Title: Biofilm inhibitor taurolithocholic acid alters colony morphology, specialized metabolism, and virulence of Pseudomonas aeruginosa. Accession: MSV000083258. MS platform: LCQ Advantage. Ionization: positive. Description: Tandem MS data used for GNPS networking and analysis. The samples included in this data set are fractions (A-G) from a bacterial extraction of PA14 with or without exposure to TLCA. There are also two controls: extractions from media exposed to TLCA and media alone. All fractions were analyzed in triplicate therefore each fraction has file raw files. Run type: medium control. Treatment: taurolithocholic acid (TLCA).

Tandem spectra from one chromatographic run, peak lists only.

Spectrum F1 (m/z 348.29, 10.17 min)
mid: 317.27, 327.98, 330.02, 338.49
high: 162.90, 261.09, 270.66, 320.03, 333.32, 337.40

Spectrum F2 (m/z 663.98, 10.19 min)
high: 343.10, 425.28, 457.06, 542.46, 596.44, 614.13, 616.52, 619.86, 633.84, 645.11

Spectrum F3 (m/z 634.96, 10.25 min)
mid: 233.74, 327.80, 391.31, 525.43, 561.98, 571.49, 590.89
high: 313.97, 427.03, 617.08

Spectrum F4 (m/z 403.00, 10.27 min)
mid: 363.10
high: 259.90, 287.86, 304.57, 339.26, 359.08, 370.87, 384.72, 388.18, 392.88

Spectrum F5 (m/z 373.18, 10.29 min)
mid: 200.92, 228.81, 257.85
high: 256.84

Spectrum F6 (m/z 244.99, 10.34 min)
low: 244.92
mid: 69.86, 199.73, 216.31
high: 119.94, 216.94

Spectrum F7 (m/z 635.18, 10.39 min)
mid: 295.86, 344.78, 390.85, 409.15, 418.96, 488.01, 567.92
high: 313.99, 427.12, 617.17

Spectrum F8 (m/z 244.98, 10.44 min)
mid: 69.86, 199.80
high: 119.95, 216.92

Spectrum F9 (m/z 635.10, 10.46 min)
low: 295.96
mid: 418.99, 543.41, 599.10
high: 314.00, 426.95, 617.13

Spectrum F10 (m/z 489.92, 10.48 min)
high: 244.83, 276.92, 289.97, 379.91, 408.02, 434.28, 458.77, 472.14, 474.58, 482.10

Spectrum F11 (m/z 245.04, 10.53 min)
mid: 69.86, 199.77, 228.12, 245.02
high: 119.95, 216.90

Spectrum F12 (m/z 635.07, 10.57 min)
low: 487.94
mid: 419.07, 427.10, 599.15, 602.35
high: 313.95, 617.13

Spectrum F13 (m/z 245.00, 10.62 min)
mid: 69.84, 199.69, 245.03
high: 119.96, 216.94

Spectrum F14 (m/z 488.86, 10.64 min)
high: 174.94, 219.14, 245.10, 247.59, 260.99, 360.48, 410.92, 419.99, 442.04, 443.70

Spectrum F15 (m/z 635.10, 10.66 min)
low: 616.03
mid: 427.07, 487.54, 598.85
high: 314.02, 617.14

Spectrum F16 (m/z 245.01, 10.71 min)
mid: 69.86, 199.85, 244.96
high: 119.94, 216.92

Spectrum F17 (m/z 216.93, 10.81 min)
mid: 69.93, 118.03, 172.03, 188.71, 198.85
high: 99.73, 174.80

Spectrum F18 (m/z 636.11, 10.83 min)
mid: 292.19, 295.98, 409.44, 419.27, 574.36
high: 313.96, 426.87, 428.23, 617.11, 618.07

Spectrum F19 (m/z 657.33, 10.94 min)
mid: 336.20, 412.10, 514.10, 595.19, 613.27, 632.44
high: 556.27, 557.23, 639.18, 657.32

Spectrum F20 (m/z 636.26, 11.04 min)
mid: 364.95, 405.77, 410.16, 428.00, 459.02, 468.29, 576.12
high: 314.96, 608.75, 618.18

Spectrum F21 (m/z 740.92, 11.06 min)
high: 287.62, 504.00, 554.78, 609.37, 613.22, 640.85, 676.47, 691.13, 731.17, 732.31

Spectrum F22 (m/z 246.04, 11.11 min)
low: 199.84
mid: 120.89, 217.87
high: 69.89, 119.96, 216.89

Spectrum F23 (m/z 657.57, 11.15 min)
mid: 273.88, 392.12, 420.69, 545.03, 595.24
high: 556.20, 557.26, 639.19, 640.32, 657.32

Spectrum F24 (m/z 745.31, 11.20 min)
high: 359.67, 479.85, 488.88, 575.18, 613.65, 639.35, 645.90, 713.33, 717.15, 726.93

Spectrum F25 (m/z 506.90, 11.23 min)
high: 370.76, 419.66, 422.06, 453.06, 459.93, 460.87, 470.79, 484.79, 487.58, 495.93

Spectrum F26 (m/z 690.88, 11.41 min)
high: 275.92, 444.02, 527.95, 584.23, 587.66, 634.50, 646.10, 646.81, 673.06, 682.28

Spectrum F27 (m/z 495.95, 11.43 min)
low: 255.18, 334.73
mid: 265.80, 285.64, 364.57, 449.97
high: 350.96, 378.90, 477.94

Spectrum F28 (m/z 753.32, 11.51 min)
mid: 671.99
high: 492.21, 525.79, 547.77, 639.12, 699.70, 717.17, 718.08, 735.05, 736.23

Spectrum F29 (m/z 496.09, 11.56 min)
mid: 211.03, 219.69, 296.15, 413.79, 473.47, 490.49
high: 350.96, 378.77, 450.09, 478.06

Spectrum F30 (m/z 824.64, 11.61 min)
low: 780.34
mid: 251.75, 499.93
high: 445.12, 652.13, 722.53, 746.91, 775.13, 823.08

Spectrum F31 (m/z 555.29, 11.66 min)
mid: 472.96, 480.69, 535.81, 545.61
high: 274.97, 391.48, 437.04, 490.44, 510.90, 518.90

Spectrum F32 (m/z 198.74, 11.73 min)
mid: 137.75, 163.06, 169.65, 181.75, 183.95
high: 165.94, 166.62, 167.78, 180.70, 184.57

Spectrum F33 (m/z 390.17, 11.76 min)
high: 149.98, 286.54, 296.41, 313.90, 329.83, 337.70, 358.87, 360.21, 362.61, 371.88

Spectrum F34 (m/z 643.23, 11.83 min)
mid: 553.85
high: 227.11, 249.90, 284.25, 313.35, 412.09, 417.06, 497.06, 598.99, 614.79

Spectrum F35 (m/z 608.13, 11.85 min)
low: 441.03, 441.73
mid: 276.97, 352.91, 370.60, 558.25
high: 591.10

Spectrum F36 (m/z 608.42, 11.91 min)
low: 244.92, 262.65
mid: 334.86, 373.95, 428.10, 465.49, 502.54, 544.16, 589.85
high: 591.08

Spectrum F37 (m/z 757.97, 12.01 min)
high: 244.02, 293.62, 298.50, 429.04, 501.12, 502.78, 543.08, 712.93, 739.31, 747.05

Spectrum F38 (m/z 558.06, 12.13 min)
mid: 455.73
high: 267.54, 360.07, 498.77, 504.98, 530.69, 535.04, 541.66, 548.59, 551.88

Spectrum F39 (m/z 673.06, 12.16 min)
mid: 326.02, 444.52, 584.06, 673.25
high: 515.10, 525.01, 529.75, 557.12, 608.57, 651.43

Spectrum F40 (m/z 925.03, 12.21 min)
mid: 419.12, 634.92, 715.19, 888.06, 906.46
high: 420.91, 488.78, 507.30, 636.18, 726.13

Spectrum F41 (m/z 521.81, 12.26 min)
high: 216.62, 292.71, 329.44, 338.02, 405.94, 431.11, 450.22, 459.64, 503.10, 504.85

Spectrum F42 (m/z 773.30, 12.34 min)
high: 258.19, 300.60, 442.92, 493.99, 543.86, 608.99, 643.13, 658.19, 692.22, 725.17

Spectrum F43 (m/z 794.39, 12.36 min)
high: 468.90, 492.88, 549.05, 639.18, 662.91, 677.10, 689.28, 721.52, 749.97, 775.25

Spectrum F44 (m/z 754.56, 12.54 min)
high: 540.65, 587.01, 637.19, 637.91, 656.02, 658.71, 703.68, 717.05, 735.82, 736.91

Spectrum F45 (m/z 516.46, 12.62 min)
high: 336.91, 350.46, 358.53, 370.63, 421.99, 429.46, 461.12, 489.20, 497.78, 506.62

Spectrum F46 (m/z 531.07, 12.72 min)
high: 279.69, 453.93, 467.86, 468.90, 484.10, 497.95, 509.26, 512.05, 528.09, 531.03

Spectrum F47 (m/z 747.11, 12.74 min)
mid: 225.85, 651.22
high: 244.07, 356.77, 487.90, 503.88, 619.25, 632.28, 636.59, 729.28

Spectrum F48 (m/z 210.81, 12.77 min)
mid: 164.80, 165.87, 174.98, 178.72, 192.16, 208.68
high: 69.91, 148.98, 182.87, 194.12

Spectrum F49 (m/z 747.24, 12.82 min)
mid: 632.30
high: 244.08, 356.85, 488.14, 503.99, 619.18, 685.16, 729.24, 732.74, 747.21

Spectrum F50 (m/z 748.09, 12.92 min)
mid: 488.18, 503.89, 620.08, 700.93
high: 244.08, 356.78, 489.27, 619.20, 729.20, 748.08

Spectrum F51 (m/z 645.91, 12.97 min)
mid: 210.45, 320.58, 325.84, 464.13, 493.74, 565.49, 588.79, 629.78
high: 503.11, 531.01

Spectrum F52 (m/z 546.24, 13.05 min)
high: 262.20, 336.94, 453.51, 475.61, 487.45, 489.09, 496.29, 499.06, 503.34, 527.08

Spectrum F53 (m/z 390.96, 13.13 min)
low: 363.28, 368.93, 375.28
mid: 260.37, 275.07, 367.45, 379.26
high: 149.02, 166.74, 278.65

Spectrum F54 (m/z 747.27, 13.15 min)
mid: 226.01, 365.27, 664.98
high: 243.98, 356.69, 488.11, 503.80, 619.10, 729.08, 747.24

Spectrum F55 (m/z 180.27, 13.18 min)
mid: 93.15, 105.78, 122.86, 137.77
high: 162.76

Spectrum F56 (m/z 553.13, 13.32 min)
high: 324.99, 405.76, 436.93, 439.83, 453.29, 495.00, 508.25, 521.74, 530.85, 543.12

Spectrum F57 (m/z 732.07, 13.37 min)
high: 341.94, 468.58, 485.50, 549.10, 603.65, 616.26, 653.43, 668.17, 680.16, 687.21

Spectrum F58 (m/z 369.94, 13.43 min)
mid: 226.53, 305.33, 337.96
high: 254.53, 313.69, 348.08, 350.51, 360.71, 363.64, 364.91

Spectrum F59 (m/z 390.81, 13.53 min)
low: 272.42, 376.45
mid: 148.38, 165.58, 260.44, 322.49, 343.74
high: 149.08, 166.73, 278.65

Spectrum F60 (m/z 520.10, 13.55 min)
high: 372.78, 412.01, 433.07, 468.85, 472.22, 491.89, 502.17, 502.90, 510.97, 511.67

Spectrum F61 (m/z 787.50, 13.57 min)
high: 572.60, 574.20, 643.60, 657.43, 671.44, 687.57, 708.37, 714.77, 715.68, 787.32

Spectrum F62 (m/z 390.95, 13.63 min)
low: 352.96, 382.51
mid: 163.18, 259.09, 322.13, 342.00, 363.22
high: 148.97, 166.67, 278.70

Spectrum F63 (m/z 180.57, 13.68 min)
low: 145.06
mid: 86.88, 109.06, 131.03, 148.45, 152.65, 165.77
high: 122.81, 162.78

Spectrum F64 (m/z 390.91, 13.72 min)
low: 366.34
mid: 112.60, 165.64, 259.85, 260.64, 278.14
high: 148.98, 166.77, 278.75

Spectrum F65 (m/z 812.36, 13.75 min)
high: 266.74, 429.74, 465.87, 521.99, 583.21, 588.55, 629.42, 695.63, 744.26, 745.04

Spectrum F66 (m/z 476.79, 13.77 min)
mid: 212.53, 320.00, 344.28
high: 265.18, 288.06, 359.86, 415.81, 454.89, 459.01, 477.15

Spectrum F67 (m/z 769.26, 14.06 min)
high: 321.07, 376.12, 443.13, 478.89, 514.60, 540.96, 612.05, 623.42, 736.89, 738.00

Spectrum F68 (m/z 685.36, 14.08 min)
low: 624.15, 669.46
mid: 555.06, 611.03, 641.07, 649.28
high: 580.96, 656.43

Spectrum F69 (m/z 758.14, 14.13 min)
high: 282.41, 284.03, 339.86, 565.70, 588.08, 624.64, 712.27, 713.31, 714.35, 729.33

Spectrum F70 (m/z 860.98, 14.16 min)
high: 271.73, 486.06, 502.83, 589.02, 600.20, 746.56, 797.26, 831.29, 841.43, 842.47

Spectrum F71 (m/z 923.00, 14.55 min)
high: 322.07, 474.90, 506.14, 544.84, 729.12, 739.09, 806.86, 850.70, 877.59, 879.01

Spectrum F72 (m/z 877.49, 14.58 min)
high: 362.00, 474.75, 584.71, 671.23, 672.31, 705.57, 761.25, 828.00, 832.41, 859.49

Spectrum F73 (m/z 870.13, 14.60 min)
mid: 556.55, 809.36, 852.07
high: 712.01, 724.32, 758.24, 765.87, 836.09, 837.67, 860.73

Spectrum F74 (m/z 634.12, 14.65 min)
mid: 244.77, 274.77, 349.63, 371.72, 490.09, 490.79, 618.92, 621.80
high: 359.76, 518.92

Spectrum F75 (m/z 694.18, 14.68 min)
mid: 484.08, 674.63, 685.12
high: 243.96, 254.85, 360.04, 440.04, 450.81, 488.98, 578.80

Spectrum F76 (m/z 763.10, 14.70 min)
high: 388.33, 534.95, 565.17, 573.07, 629.95, 647.17, 682.79, 691.41, 718.30, 732.12

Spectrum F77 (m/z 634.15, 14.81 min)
mid: 244.84, 246.55, 274.85, 517.99, 572.10, 587.65
high: 360.02, 371.89, 491.04, 519.03

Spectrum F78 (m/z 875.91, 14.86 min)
high: 521.16, 556.25, 559.90, 714.74, 759.17, 760.28, 787.35, 800.31, 817.94, 829.06

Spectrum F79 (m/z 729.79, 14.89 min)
mid: 633.62, 651.07
high: 532.14, 534.72, 604.02, 614.14, 620.60, 641.60, 675.42, 730.18

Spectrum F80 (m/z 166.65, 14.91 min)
mid: 74.78, 109.23, 119.97, 133.88, 147.90, 148.65, 149.70
high: 134.72, 152.61, 166.56

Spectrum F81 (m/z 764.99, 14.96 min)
high: 420.33, 503.94, 515.82, 581.98, 651.11, 690.81, 711.20, 719.76, 732.64, 746.80

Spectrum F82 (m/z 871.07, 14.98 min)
mid: 563.75, 789.22, 791.56, 806.32
high: 360.11, 674.85, 725.25, 799.40, 825.81, 852.39

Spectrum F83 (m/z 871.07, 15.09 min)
high: 359.85, 602.14, 642.05, 690.85, 746.88, 757.06, 779.98, 824.95, 852.09, 853.20

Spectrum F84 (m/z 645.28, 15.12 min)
mid: 228.87, 370.73, 473.17, 514.30, 545.24, 609.38, 633.03, 645.19
high: 388.86, 417.01

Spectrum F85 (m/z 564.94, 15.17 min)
low: 429.00
mid: 216.89, 302.83, 421.75, 449.27, 511.25, 520.64
high: 244.82, 359.93, 449.90

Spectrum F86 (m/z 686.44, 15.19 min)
mid: 306.77, 325.85, 492.16, 524.75
high: 461.30, 574.11, 585.25, 612.46, 641.86, 669.19

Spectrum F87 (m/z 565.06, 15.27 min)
mid: 302.80, 421.86, 531.05
high: 244.81, 359.91, 449.72

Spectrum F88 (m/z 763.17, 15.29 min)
high: 360.18, 397.86, 428.57, 527.59, 535.19, 543.24, 647.07, 649.10, 650.10, 753.42

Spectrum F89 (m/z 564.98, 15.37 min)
mid: 302.69, 325.87, 421.75, 549.11, 554.98
high: 244.77, 359.98, 449.93

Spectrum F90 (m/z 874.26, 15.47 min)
mid: 373.78, 485.03, 521.01, 593.99, 727.00, 758.41
high: 549.01, 600.24, 612.03, 759.23

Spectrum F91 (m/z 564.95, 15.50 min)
mid: 302.79, 325.98, 421.72, 541.08, 546.33, 547.10, 555.33
high: 244.79, 359.94, 449.82

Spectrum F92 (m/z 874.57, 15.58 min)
mid: 401.98, 407.96, 484.97, 520.90, 612.05, 646.54, 727.14
high: 549.05, 600.06, 759.18

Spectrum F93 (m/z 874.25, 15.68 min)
low: 274.88, 373.75
mid: 401.91, 521.02, 612.04, 727.17, 757.88
high: 549.06, 600.01, 759.21

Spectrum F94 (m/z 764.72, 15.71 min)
high: 372.63, 381.96, 464.03, 506.83, 605.67, 622.35, 633.88, 649.34, 651.04, 676.91

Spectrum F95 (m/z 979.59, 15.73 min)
mid: 979.45
high: 636.12, 654.17, 752.38, 760.27, 779.05, 828.72, 849.54, 863.52, 934.57

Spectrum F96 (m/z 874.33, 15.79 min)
low: 373.96
mid: 326.03, 485.07, 521.16, 611.94, 727.13, 731.09
high: 549.03, 600.15, 759.17

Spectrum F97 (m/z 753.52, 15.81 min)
high: 528.98, 541.37, 578.74, 608.28, 636.06, 657.14, 699.39, 706.98, 720.52, 753.27

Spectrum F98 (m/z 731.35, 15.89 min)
mid: 325.96, 378.21, 405.99, 587.87, 679.57, 687.23
high: 616.15

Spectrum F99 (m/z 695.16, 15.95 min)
mid: 408.50, 439.87, 640.27, 694.85
high: 368.79, 462.93, 474.28, 585.28, 621.64, 650.47

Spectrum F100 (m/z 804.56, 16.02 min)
mid: 697.82
high: 587.17, 690.34, 694.63, 705.70, 715.88, 732.48, 745.75, 755.20, 787.30
